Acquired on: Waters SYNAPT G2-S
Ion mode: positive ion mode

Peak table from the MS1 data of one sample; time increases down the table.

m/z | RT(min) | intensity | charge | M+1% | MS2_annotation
142.948 | 11.98 | 1.3e4 | - | - |
265.008 | 12.05 | 6.5e4 | - | - |
349.070 | 12.05 | 4.9e4 | - | - |
130.050 | 12.05 | 1.8e4 | - | - |
449.075 | 12.13 | 1.1e5 | - | - |
425.238 | 12.13 | 2.7e4 | - | - |
258.110 | 12.13 | 1.8e4 | - | - |
234.998 | 12.13 | 1.8e4 | - | - |
428.097 | 12.13 | 1.3e4 | - | - |
484.275 | 12.19 | 2.7e4 | 1 | 31 |
171.149 | 12.19 | 1.4e4 | - | - |
422.223 | 12.28 | 6.7e4 | 1 | 19 |
299.013 | 12.28 | 4.8e4 | - | - |
568.183 | 12.28 | 2.7e4 | 1 | 22 |
428.035 | 12.34 | 2.8e5 | 1 | 11 |
508.001 | 12.34 | 1.3e5 | - | - |
283.018 | 12.34 | 1.1e5 | - | - |
450.017 | 12.34 | 5.8e4 | - | - |
136.062 | 12.34 | 4.9e4 | - | - |
668.140 | 12.34 | 4.0e4 | - | - |
180.077 | 12.34 | 3.7e4 | - | - |
529.982 | 12.34 | 3.7e4 | - | - |
646.158 | 12.34 | 3.2e4 | - | - |
304.161 | 12.42 | 6.7e4 | - | - |
584.157 | 12.42 | 1.4e4 | - | - |
427.093 | 12.48 | 4.5e4 | - | - |
272.171 | 12.48 | 1.4e4 | 1 | 16 |
775.210 | 12.55 | 5.2e5 | - | - |
757.199 | 12.55 | 9.7e4 | - | - |
348.069 | 12.55 | 6.4e4 | - | - |
798.194 | 12.55 | 5.4e4 | - | - |
657.120 | 12.55 | 3.2e4 | 1 | 24 |
379.103 | 12.55 | 1.9e4 | - | - |
848.399 | 12.55 | 1.8e4 | - | - |
346.088 | 12.55 | 1.6e4 | - | - |
370.098 | 12.55 | 1.4e4 | - | - |
613.158 | 12.63 | 8.3e6 | 1 | 36 |
484.115 | 12.63 | 2.0e6 | 1 | 17 |
635.139 | 12.63 | 1.1e6 | 1 | 22 |
355.073 | 12.63 | 8.4e5 | 1 | 12 |
651.113 | 12.63 | 3.7e5 | 1 | 22 |
538.126 | 12.63 | 2.9e5 | - | - |
595.147 | 12.63 | 2.7e5 | - | - |
130.050 | 12.63 | 2.0e5 | - | - |
409.083 | 12.63 | 1.7e5 | - | - |
307.083 | 12.63 | 1.7e5 | - | - |
231.043 | 12.63 | 1.2e5 | - | - |
308.089 | 12.63 | 9.2e4 | - | - |
298.569 | 12.63 | 6.8e4 | - | - |
275.567 | 12.63 | 5.1e4 | - | - |
243.043 | 12.63 | 3.7e4 | - | - |
550.125 | 12.63 | 3.4e4 | - | - |
177.033 | 12.63 | 3.0e4 | - | - |
179.049 | 12.63 | 2.8e4 | - | - |
506.097 | 12.63 | 2.7e4 | - | - |
421.083 | 12.63 | 2.1e4 | - | - |
526.172 | 12.69 | 2.1e5 | - | - |
486.180 | 12.69 | 9.1e4 | - | - |
542.146 | 12.69 | 7.0e4 | - | - |
504.190 | 12.69 | 6.5e4 | - | - |
180.087 | 12.69 | 3.0e4 | - | - |
325.112 | 12.69 | 2.2e4 | - | - |
162.076 | 12.69 | 1.7e4 | - | - |
324.128 | 12.69 | 1.6e4 | - | - |
145.050 | 12.69 | 1.5e4 | - | - |
232.140 | 12.69 | 1.5e4 | - | - |
527.156 | 12.78 | 3.1e6 | 1 | 19 |
543.130 | 12.78 | 1.2e6 | 1 | 18 |
647.115 | 12.78 | 1.2e4 | - | - |
664.783 | 12.84 | 1.8e4 | 2 | 70 |
508.001 | 12.84 | 1.7e4 | - | - |
787.235 | 13.05 | 1.9e4 | - | - |
771.261 | 13.05 | 1.9e4 | 1 | 32 |
184.073 | 13.19 | 1.9e6 | - | - | C5H15NO4P+
104.107 | 13.19 | 7.6e4 | - | - |
777.880 | 13.19 | 2.4e4 | - | - |
295.149 | 13.34 | 1.4e4 | - | - |
542.146 | 13.42 | 6.6e4 | - | - |
526.172 | 13.42 | 4.5e4 | - | - |
504.190 | 13.42 | 2.0e4 | - | - |
746.210 | 13.83 | 1.8e4 | - | - |
704.198 | 13.92 | 1.2e5 | - | - |
666.242 | 13.92 | 1.1e5 | 1 | 25 |
688.224 | 13.92 | 1.0e5 | - | - |
763.228 | 13.92 | 2.7e4 | - | - |
799.575 | 13.92 | 1.8e4 | - | - |
730.132 | 13.92 | 1.4e4 | - | - |
839.393 | 13.92 | 1.3e4 | 1 | 81 |
839.505 | 13.98 | 4.0e4 | - | - |
839.455 | 13.98 | 3.8e4 | 1 | 37 |
839.406 | 13.98 | 3.7e4 | 1 | 29 |
839.356 | 13.98 | 3.4e4 | - | - |
799.527 | 13.98 | 3.4e4 | 1 | 22 |
839.304 | 13.98 | 3.4e4 | 1 | 29 |
799.480 | 13.98 | 3.2e4 | - | - |
799.432 | 13.98 | 3.1e4 | - | - |
763.276 | 13.98 | 3.0e4 | - | - |
763.184 | 13.98 | 2.8e4 | 1 | 26 |
839.604 | 13.98 | 2.7e4 | 1 | 38 |
799.384 | 13.98 | 2.6e4 | 1 | 19 |
763.139 | 13.98 | 2.5e4 | - | - |
839.649 | 13.98 | 2.3e4 | 1 | 36 |
799.336 | 13.98 | 2.3e4 | 3 | 111 |
730.089 | 13.98 | 2.2e4 | - | - |
839.253 | 13.98 | 2.1e4 | - | - |
763.368 | 13.98 | 2.0e4 | - | - |
763.094 | 13.98 | 2.0e4 | - | - |
763.052 | 13.98 | 1.5e4 | - | - |
799.720 | 13.98 | 1.5e4 | - | - |
763.325 | 13.98 | 1.4e4 | - | - |
799.288 | 13.98 | 1.3e4 | 3 | 214 |
730.181 | 13.98 | 1.3e4 | - | - |
689.208 | 14.04 | 9.5e5 | 1 | 23 |
705.182 | 14.04 | 9.2e5 | 1 | 23 |
808.745 | 14.04 | 1.8e4 | - | - |
808.797 | 14.04 | 1.2e4 | - | - |
704.198 | 14.62 | 6.1e4 | - | - |
666.241 | 14.62 | 2.7e4 | - | - |
828.295 | 14.91 | 2.9e4 | 1 | 38 |
613.156 | 14.97 | 1.2e4 | 1 | 26 |
814.140 | 15.18 | 2.2e4 | - | - |
814.052 | 15.18 | 1.8e4 | - | - |
814.234 | 15.18 | 1.6e4 | - | - |
746.462 | 15.18 | 1.5e4 | - | - |
829.428 | 15.26 | 1.4e4 | - | - |
746.381 | 15.26 | 1.4e4 | - | - |
605.307 | 15.32 | 4.5e4 | 2 | 65 |
761.220 | 15.41 | 1.4e4 | - | - |
347.120 | 15.41 | 1.3e4 | - | - |
832.238 | 15.47 | 8.5e4 | 1 | 83 |
404.174 | 15.47 | 1.3e4 | 1 | 23 |
203.150 | 15.61 | 1.3e5 | 1 | 9 |
266.159 | 15.61 | 1.6e4 | 1 | 14 |
815.648 | 15.81 | 1.2e4 | 1 | 55 |
829.666 | 15.89 | 1.5e4 | 1 | 46 |
843.680 | 15.95 | 2.1e4 | 1 | 48 |
817.664 | 15.95 | 1.9e4 | 1 | 48 |
355.069 | 16.01 | 1.9e4 | 1 | 38 |
831.680 | 16.01 | 1.8e4 | 1 | 53 |
281.051 | 16.01 | 1.4e4 | - | - |
845.695 | 16.09 | 2.1e4 | 1 | 48 |
686.199 | 16.85 | 3.2e4 | - | - |
685.201 | 16.91 | 4.1e4 | - | - |
612.181 | 16.91 | 1.3e4 | 1 | 43 |
758.219 | 17.33 | 7.1e4 | 1 | 71 |
687.199 | 17.45 | 1.4e4 | - | - |
684.201 | 17.53 | 6.2e4 | - | - |
